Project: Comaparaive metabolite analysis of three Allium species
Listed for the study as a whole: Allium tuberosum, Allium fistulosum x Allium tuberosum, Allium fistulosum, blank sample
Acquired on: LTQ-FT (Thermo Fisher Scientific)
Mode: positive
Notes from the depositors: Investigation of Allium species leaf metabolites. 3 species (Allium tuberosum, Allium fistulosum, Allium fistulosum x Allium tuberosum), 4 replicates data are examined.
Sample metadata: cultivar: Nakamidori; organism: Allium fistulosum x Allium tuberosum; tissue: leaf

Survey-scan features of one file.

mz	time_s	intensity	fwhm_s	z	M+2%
952.422	1703	1.4e5	12	1	-
241.074	1705	1.8e5	17	-	-
241.075	1712	1.4e5	7	-	-
235.181	1713	3.5e5	5	-	-
235.180	1719	3.3e5	7	-	-
241.075	1726	1.8e5	7	-	-
821.360	1728	3.3e5	9	1	11
235.180	1728	3.2e5	16	1	-
241.074	1735	1.9e5	22	-	-
241.075	1754	1.9e5	7	1	17
235.180	1757	3.3e5	38	-	-
241.075	1762	1.9e5	7	-	-
241.074	1770	2.2e5	15	1	-
457.115	1773	3.3e5	11	1	-
859.305	1773	1.3e5	7	1	-
235.180	1775	3.2e5	23	1	-
241.074	1779	2.1e5	5	1	-
204.051	1784	1.6e5	5	-	-
241.074	1784	1.5e5	14	-	-
163.025	1786	5.7e5	5	1	7
474.142	1787	4.5e5	11	1	-
204.051	1787	2.6e5	12	1	14
811.303	1787	1.8e5	9	-	-
163.024	1789	6.4e5	7	1	6
325.041	1791	1.7e5	12	-	-
315.093	1805	1.8e5	113	-	-
235.180	1807	3.1e5	16	1	-
241.074	1807	2.0e5	22	-	-
235.180	1818	3.2e5	13	1	-
235.180	1827	3.1e5	11	-	-
241.074	1829	2.2e5	29	-	-
235.180	1841	3.2e5	22	-	-
241.074	1845	2.6e5	17	1	-
235.181	1854	3.0e5	8	-	-
378.036	1867	3.3e5	9	-	-
241.075	1869	2.2e5	8	1	-
235.181	1873	2.7e5	8	-	-
241.074	1873	2.6e5	30	1	-
235.180	1877	3.2e5	19	-	-
241.075	1877	2.3e5	8	1	-
241.075	1882	2.2e5	13	-	-
235.180	1888	3.3e5	9	1	-
612.244	1891	6.4e5	10	1	7
235.181	1893	2.8e5	7	-	-
241.075	1902	2.5e5	8	1	-
601.158	1904	1.9e5	11	1	-
235.180	1906	3.2e5	33	1	-
241.074	1906	2.6e5	29	1	-
315.093	1909	2.4e5	115	1	-
211.028	1915	1.7e5	7	-	-
810.917	1916	5.3e5	1304	-	-
241.074	1918	2.5e5	14	-	-
163.025	1918	1.6e5	11	-	-
211.028	1920	1.6e5	9	-	-
810.416	1922	6.8e5	1293	-	-
315.093	1927	2.7e5	25	-	-
235.181	1933	2.8e5	10	1	-
235.180	1935	2.9e5	17	-	-
811.419	1935	2.4e5	1287	-	-
211.028	1939	3.9e5	6	1	11
241.075	1939	2.1e5	10	1	-
252.054	1939	2.0e5	10	1	-
351.979	1941	1.5e5	13	-	-
421.049	1941	1.3e5	10	-	-
211.028	1943	4.4e5	8	1	10
252.055	1943	1.6e5	8	1	-
685.275	1944	1.7e5	11	1	-
235.180	1946	3.3e5	13	1	-
241.074	1950	2.7e5	30	-	-
241.075	1956	2.4e5	7	1	-
235.180	1963	3.2e5	26	1	-
380.032	1963	2.0e5	309	-	-
235.181	1976	3.1e5	8	1	-
211.028	1980	2.0e5	11	1	9
252.054	1980	1.3e5	13	-	-
351.979	1980	1.3e5	13	-	-
315.094	1982	2.7e5	9	-	-
211.028	1982	2.1e5	7	1	8
314.269	1984	3.8e5	9	1	-
241.075	1986	3.0e5	7	-	-
241.074	1989	3.1e5	30	-	-
235.180	1989	3.1e5	17	-	-
224.012	1993	1.2e5	41	-	-
378.036	1995	3.5e5	11	-	-
316.284	1995	2.9e5	9	1	-
1027.591	2000	1.3e5	56	-	-
241.075	2002	3.0e5	8	1	-
1027.842	2006	1.5e5	69	-	-
1028.093	2006	1.3e5	61	-	-
235.180	2008	3.1e5	13	1	-
241.075	2011	2.8e5	6	-	-
269.102	2013	1.8e5	10	1	-
241.074	2014	3.2e5	19	-	-
334.295	2014	2.3e5	10	-	-
282.101	2014	1.3e5	9	1	-
316.284	2016	9.6e5	4	-	-
330.264	2017	3.7e5	10	1	-
316.287	2018	2.0e5	11	1	29
316.284	2020	2.2e6	8	1	3
317.288	2020	6.2e5	7	1	-
235.180	2025	3.3e5	20	-	-
1046.578	2032	1.4e5	18	1	-
241.074	2035	3.5e5	27	-	-
316.284	2037	7.3e5	9	1	-
224.012	2037	1.2e5	14	-	-
241.075	2040	2.8e5	6	1	-
235.180	2041	3.4e5	21	-	-
332.279	2043	8.3e5	10	1	-
241.074	2048	3.4e5	20	-	-
224.012	2062	1.4e5	39	-	-
316.284	2066	4.1e5	8	1	-
821.637	2072	2.0e5	17	-	-
1013.065	2074	3.0e5	18	1	-
821.437	2074	2.0e5	18	-	-
821.838	2074	1.4e5	15	-	-
1012.814	2075	2.8e5	21	2	-
1349.750	2075	2.5e5	23	3	-
821.237	2075	1.9e5	15	1	-
1013.566	2075	1.8e5	20	-	-
235.181	2077	3.5e5	44	-	-
1026.294	2077	2.5e5	20	2	-
1012.563	2077	1.5e5	15	-	-
241.074	2081	3.5e5	26	-	-
224.012	2084	1.2e5	13	-	-
332.279	2087	4.7e6	12	1	2
235.181	2095	3.2e5	18	-	-
241.075	2105	3.4e5	10	1	-
241.074	2109	3.4e5	24	1	-
235.181	2110	3.5e5	16	-	-
282.101	2121	1.7e5	136	1	-
235.181	2123	3.5e5	25	-	-
235.181	2129	3.4e5	19	-	-
1201.651	2129	1.7e5	18	2	-
241.074	2131	3.9e5	35	1	-
1201.901	2131	2.4e5	19	1	-
972.505	2131	2.2e5	19	1	-
972.706	2131	2.2e5	19	-	-
972.305	2131	1.7e5	19	1	-
1202.403	2131	1.6e5	19	-	-
224.012	2131	1.6e5	20	-	-
315.093	2133	4.6e5	177	-	-
972.906	2133	1.8e5	16	-	-
1215.129	2133	1.3e5	21	2	-
224.012	2137	1.3e5	8	-	-
318.300	2140	1.8e6	9	1	-
235.180	2142	3.4e5	14	-	-
224.012	2146	1.2e5	10	-	-
599.410	2170	1.4e5	34	1	-
677.374	2177	5.2e5	12	1	8
1031.543	2179	2.0e5	12	1	22
235.180	2181	4.0e5	38	-	-
235.180	2190	4.0e5	19	1	-
253.086	2200	6.4e6	8	1	1
605.089	2201	1.8e5	11	1	-
861.359	2201	1.6e5	16	1	-
253.086	2203	7.7e6	8	1	1
505.164	2203	2.1e6	8	1	5
254.089	2203	1.2e6	11	1	-
639.258	2203	2.3e5	10	1	-
658.163	2203	1.4e5	10	2	-
237.044	2203	1.2e5	7	-	-
489.122	2205	1.7e5	10	-	-
249.206	2205	1.4e5	10	-	-
266.232	2206	1.7e5	10	-	-
237.044	2208	1.4e5	11	-	-
235.180	2211	3.6e5	14	-	-
249.206	2213	2.1e5	16	1	-
266.233	2213	2.0e5	14	1	-
315.094	2216	4.5e5	11	-	-
237.043	2222	6.3e5	5	1	11
235.180	2222	4.1e5	19	1	-
473.080	2224	1.2e5	11	1	25
237.044	2225	6.4e5	13	1	11
518.324	2225	2.1e5	12	1	-
1015.548	2230	2.6e5	11	1	15
576.264	2230	2.0e5	11	2	-
723.431	2230	1.2e5	11	1	-
378.035	2239	4.5e5	247	-	-
235.181	2239	4.4e5	29	-	-
316.093	2248	1.2e5	23	-	-
315.093	2252	5.2e5	49	-	-
315.093	2270	5.3e5	27	1	-
235.181	2272	4.4e5	11	-	-
235.180	2276	4.3e5	20	-	-
315.093	2301	5.8e5	29	-	-
235.181	2303	4.5e5	19	-	-
599.410	2318	7.1e5	13	1	8
315.093	2325	5.5e5	9	-	-
235.181	2334	4.5e5	33	-	-
463.131	2343	1.7e5	140	-	-
315.093	2345	6.1e5	28	-	-
478.293	2348	4.3e5	10	1	-
615.405	2348	1.4e5	15	1	-
235.181	2350	4.5e5	19	-	-
235.181	2358	4.6e5	12	-	-
520.340	2362	5.1e5	10	1	-
235.181	2369	4.8e5	9	-	-
463.131	2374	1.8e5	28	-	-
316.093	2374	1.6e5	25	-	-
235.181	2378	5.1e5	20	1	-
